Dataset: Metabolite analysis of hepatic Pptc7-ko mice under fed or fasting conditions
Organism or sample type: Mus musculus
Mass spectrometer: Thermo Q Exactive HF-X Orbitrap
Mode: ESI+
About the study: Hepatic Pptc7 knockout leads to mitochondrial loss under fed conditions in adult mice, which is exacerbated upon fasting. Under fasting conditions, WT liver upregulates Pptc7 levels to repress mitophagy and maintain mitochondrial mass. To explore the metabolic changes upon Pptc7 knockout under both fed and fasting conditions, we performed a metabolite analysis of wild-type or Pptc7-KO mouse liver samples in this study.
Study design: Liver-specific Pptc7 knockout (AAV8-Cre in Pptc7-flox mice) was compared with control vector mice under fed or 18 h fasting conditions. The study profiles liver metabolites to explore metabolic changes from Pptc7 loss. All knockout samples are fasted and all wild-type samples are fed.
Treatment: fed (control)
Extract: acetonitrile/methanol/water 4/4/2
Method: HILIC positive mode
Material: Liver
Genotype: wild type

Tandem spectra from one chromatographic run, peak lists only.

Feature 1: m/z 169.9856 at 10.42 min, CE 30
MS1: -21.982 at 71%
strong (>30%): 169.9857
medium (5-30%): 111.0919
weak (<5%): 114.0552 124.0870 152.0216

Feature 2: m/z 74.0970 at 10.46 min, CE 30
strong (>30%): 74.0971
medium (5-30%): 56.0502 57.0342
weak (<5%): 57.0454 58.0658 59.0736 70.0657

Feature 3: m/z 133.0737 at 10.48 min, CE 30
strong (>30%): 90.0554 91.0588
medium (5-30%): 133.0738
weak (<5%): 88.0591 115.0697 116.0536

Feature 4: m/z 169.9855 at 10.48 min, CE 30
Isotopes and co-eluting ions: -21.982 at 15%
strong (>30%): 169.9857
weak (<5%): 111.0919 114.0554 152.0220

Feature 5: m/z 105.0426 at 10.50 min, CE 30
strong (>30%): 60.0814 61.0848
medium (5-30%): 58.0658 59.0691 93.9152 99.0728

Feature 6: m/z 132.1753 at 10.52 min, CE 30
strong (>30%): 90.0554
weak (<5%): 87.0558 114.0663

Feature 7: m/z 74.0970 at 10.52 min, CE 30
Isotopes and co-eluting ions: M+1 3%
strong (>30%): 74.0970
medium (5-30%): 56.0502 57.0342
weak (<5%): 57.0454 58.0658 59.0736 70.0657

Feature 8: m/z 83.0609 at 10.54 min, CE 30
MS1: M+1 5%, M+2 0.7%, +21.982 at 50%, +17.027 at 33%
strong (>30%): 83.0609
weak (<5%): 54.0345 55.0297 55.0549 56.0502

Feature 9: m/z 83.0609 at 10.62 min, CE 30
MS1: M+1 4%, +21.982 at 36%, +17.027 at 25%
strong (>30%): 83.0609
weak (<5%): 54.0345 55.0297 55.0549 56.0502

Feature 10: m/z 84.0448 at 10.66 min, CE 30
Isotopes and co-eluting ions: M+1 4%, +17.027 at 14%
strong (>30%): 56.0502 84.0449
weak (<5%): 53.0028

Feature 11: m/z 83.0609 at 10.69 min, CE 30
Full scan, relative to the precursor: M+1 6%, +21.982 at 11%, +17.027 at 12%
strong (>30%): 83.0609
medium (5-30%): 56.0502
weak (<5%): 55.0299 67.1619 70.7979 77.5137

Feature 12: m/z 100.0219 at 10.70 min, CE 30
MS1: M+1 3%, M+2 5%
strong (>30%): 100.0219
medium (5-30%): 58.9957 83.0609
weak (<5%): 56.0501

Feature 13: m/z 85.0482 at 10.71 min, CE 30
strong (>30%): 85.0482
medium (5-30%): 56.0501 57.0535
weak (<5%): 54.0062

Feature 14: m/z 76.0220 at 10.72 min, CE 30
strong (>30%): 58.9957 76.0221
weak (<5%): 57.9879

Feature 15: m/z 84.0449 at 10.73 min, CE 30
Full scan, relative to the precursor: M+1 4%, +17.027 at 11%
strong (>30%): 56.0502 84.0449
weak (<5%): 53.0028

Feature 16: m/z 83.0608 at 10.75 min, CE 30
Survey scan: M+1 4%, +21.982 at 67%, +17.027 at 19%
strong (>30%): 83.0609
medium (5-30%): 56.0502
weak (<5%): 54.0345 66.0345

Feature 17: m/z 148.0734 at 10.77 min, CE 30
strong (>30%): 84.0449 85.0482 131.0531
medium (5-30%): 102.0748

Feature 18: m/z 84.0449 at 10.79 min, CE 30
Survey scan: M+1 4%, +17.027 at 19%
strong (>30%): 56.0502 84.0449
weak (<5%): 53.0028

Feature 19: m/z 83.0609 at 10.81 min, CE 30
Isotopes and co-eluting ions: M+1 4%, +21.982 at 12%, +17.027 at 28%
strong (>30%): 83.0609
medium (5-30%): 56.0502
weak (<5%): 54.0344 55.0297 66.0344

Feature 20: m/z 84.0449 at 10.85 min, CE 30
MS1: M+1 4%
strong (>30%): 56.0502 84.0449
weak (<5%): 53.0029

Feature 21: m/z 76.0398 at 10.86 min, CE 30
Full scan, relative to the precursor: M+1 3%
strong (>30%): 58.0658 59.0736 76.0398
medium (5-30%): 58.9956
weak (<5%): 56.0503

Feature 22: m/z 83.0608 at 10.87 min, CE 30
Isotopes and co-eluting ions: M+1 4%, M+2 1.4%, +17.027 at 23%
strong (>30%): 83.0609
medium (5-30%): 56.0501
weak (<5%): 54.0345 55.0297 66.0344

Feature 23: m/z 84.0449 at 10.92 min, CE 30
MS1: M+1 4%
strong (>30%): 56.0502 84.0450
weak (<5%): 53.0028

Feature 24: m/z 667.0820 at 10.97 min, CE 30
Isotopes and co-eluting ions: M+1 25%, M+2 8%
strong (>30%): 136.0618
medium (5-30%): 348.0699

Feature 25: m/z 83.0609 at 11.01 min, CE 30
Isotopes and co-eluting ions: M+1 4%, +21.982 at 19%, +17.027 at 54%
strong (>30%): 83.0609
medium (5-30%): 56.0501
weak (<5%): 54.0345 55.0297 55.0549

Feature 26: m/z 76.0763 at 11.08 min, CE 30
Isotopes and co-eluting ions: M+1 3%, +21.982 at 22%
strong (>30%): 58.0659 59.0737 76.0763

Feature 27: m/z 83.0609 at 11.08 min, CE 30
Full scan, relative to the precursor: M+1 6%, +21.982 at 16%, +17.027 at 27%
strong (>30%): 83.0609
medium (5-30%): 56.0501
weak (<5%): 54.0345 55.0298 55.0548

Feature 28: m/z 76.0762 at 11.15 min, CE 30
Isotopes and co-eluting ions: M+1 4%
strong (>30%): 58.0658 59.0737 76.0763

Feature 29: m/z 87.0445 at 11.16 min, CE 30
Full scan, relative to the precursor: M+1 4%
strong (>30%): 87.0445
weak (<5%): 69.0341 70.0657

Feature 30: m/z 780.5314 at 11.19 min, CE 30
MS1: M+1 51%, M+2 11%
strong (>30%): 118.0865
medium (5-30%): 87.0445 100.0760
